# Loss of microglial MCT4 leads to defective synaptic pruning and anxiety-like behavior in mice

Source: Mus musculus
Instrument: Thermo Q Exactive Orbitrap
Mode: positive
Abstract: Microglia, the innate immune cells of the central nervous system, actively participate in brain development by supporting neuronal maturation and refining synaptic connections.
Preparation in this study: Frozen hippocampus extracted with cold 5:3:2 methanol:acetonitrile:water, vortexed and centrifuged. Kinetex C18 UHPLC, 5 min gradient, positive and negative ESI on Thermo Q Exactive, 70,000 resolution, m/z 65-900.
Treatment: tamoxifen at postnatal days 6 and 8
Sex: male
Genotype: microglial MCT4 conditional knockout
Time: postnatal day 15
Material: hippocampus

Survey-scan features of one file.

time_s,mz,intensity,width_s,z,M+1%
84,148.019,3.7e5,49,-,-
84,120.981,2.3e5,14,-,-
84,90.948,2.0e5,27,-,-
84,142.959,1.3e5,30,-,-
84,289.927,9.0e4,29,-,-
84,254.949,7.2e4,20,-,-
84,339.861,6.2e4,31,-,-
84,125.961,5.4e4,15,-,-
84,253.910,5.0e4,11,-,-
84,159.006,4.6e4,42,-,-
84,215.016,3.8e4,13,-,-
84,187.964,3.8e4,9,-,-
84,153.128,3.8e4,8,-,-
84,131.969,3.7e4,6,-,-
84,269.921,3.6e4,2,-,-
84,135.970,3.6e4,8,-,-
85,155.107,1.2e5,39,-,-
85,156.966,1.1e5,43,-,-
85,154.984,9.6e4,6,-,-
85,146.962,9.4e4,35,-,-
85,160.970,7.3e4,8,-,-
85,136.953,5.4e4,12,-,-
85,100.051,4.8e4,51,-,-
85,213.185,4.8e4,51,-,-
85,242.873,4.1e4,15,-,-
85,154.942,3.4e4,7,-,-
85,117.935,3.3e4,7,-,-
85,122.019,3.1e4,5,-,-
85,294.000,2.9e4,5,-,-
85,182.977,9.0e4,8,-,-
85,316.915,4.0e4,22,-,-
85,100.033,1.6e5,21,-,-
85,121.101,5.4e4,36,-,-
85,151.076,3.4e4,2,-,-
86,183.985,9.4e4,5,-,-
86,139.048,5.4e4,29,-,-
86,322.077,4.3e4,12,-,-
86,85.028,3.5e4,2,-,-
86,131.082,3.3e4,6,-,-
86,91.505,3.2e4,1,-,-
86,187.134,3.2e4,7,-,-
86,130.492,2.8e4,2,-,-
86,101.509,2.7e4,2,-,-
87,132.978,1.1e5,50,-,-
87,105.520,5.0e4,9,-,-
87,87.055,2.8e4,8,-,-
87,81.070,8.3e4,64,-,-
87,128.020,6.4e4,28,-,-
87,227.128,4.2e4,10,-,-
87,231.971,3.7e4,3,-,-
87,187.960,3.3e4,2,-,-
87,234.928,3.1e4,3,-,-
87,112.520,2.9e4,4,-,-
87,100.024,2.9e4,4,-,-
87,167.020,2.6e4,2,-,-
87,134.973,1.9e5,53,-,-
87,111.023,5.3e4,9,-,-
87,132.066,4.3e4,29,-,-
87,131.980,3.6e4,4,-,-
87,155.001,3.4e4,8,-,-
87,327.881,3.1e4,2,-,-
87,200.991,3.1e4,6,-,-
88,129.979,3.5e5,53,-,-
88,100.014,4.5e4,17,-,-
88,155.071,4.2e4,29,-,-
88,143.959,3.9e4,24,-,-
88,135.946,3.8e4,25,-,-
88,137.000,3.4e4,6,-,-
88,231.084,3.3e4,2,-,-
88,165.091,3.3e4,4,-,-
88,79.498,3.2e4,3,-,-
88,97.534,3.1e4,4,-,-
88,269.247,3.1e4,3,-,-
88,119.086,2.8e4,3,-,-
88,327.080,2.8e4,3,-,-
88,142.962,1.8e5,37,-,-
88,73.065,1.3e5,55,-,-
88,124.039,7.0e4,48,-,-
88,104.523,6.1e4,22,-,-
88,97.076,4.3e4,7,-,-
88,117.028,3.7e4,2,-,-
88,246.862,3.0e4,8,-,-
88,70.065,2.5e4,3,-,-
88,107.529,4.0e4,6,-,-
89,154.984,1.0e5,8,-,-
89,154.985,9.2e4,3,-,-
89,154.486,5.1e4,8,-,-
89,167.977,4.2e4,8,-,-
89,83.536,4.2e4,12,-,-
89,269.921,3.0e4,4,-,-
89,143.011,2.8e4,3,-,-
90,90.009,1.3e5,10,-,-
90,83.058,6.4e4,10,-,-
90,83.517,4.1e4,5,-,-
90,98.071,2.8e4,3,-,-
91,123.965,4.0e4,4,-,-
91,85.029,3.5e4,4,-,-
91,158.036,3.9e4,9,-,-
91,150.014,3.1e4,2,-,-
91,100.024,2.4e4,2,-,-
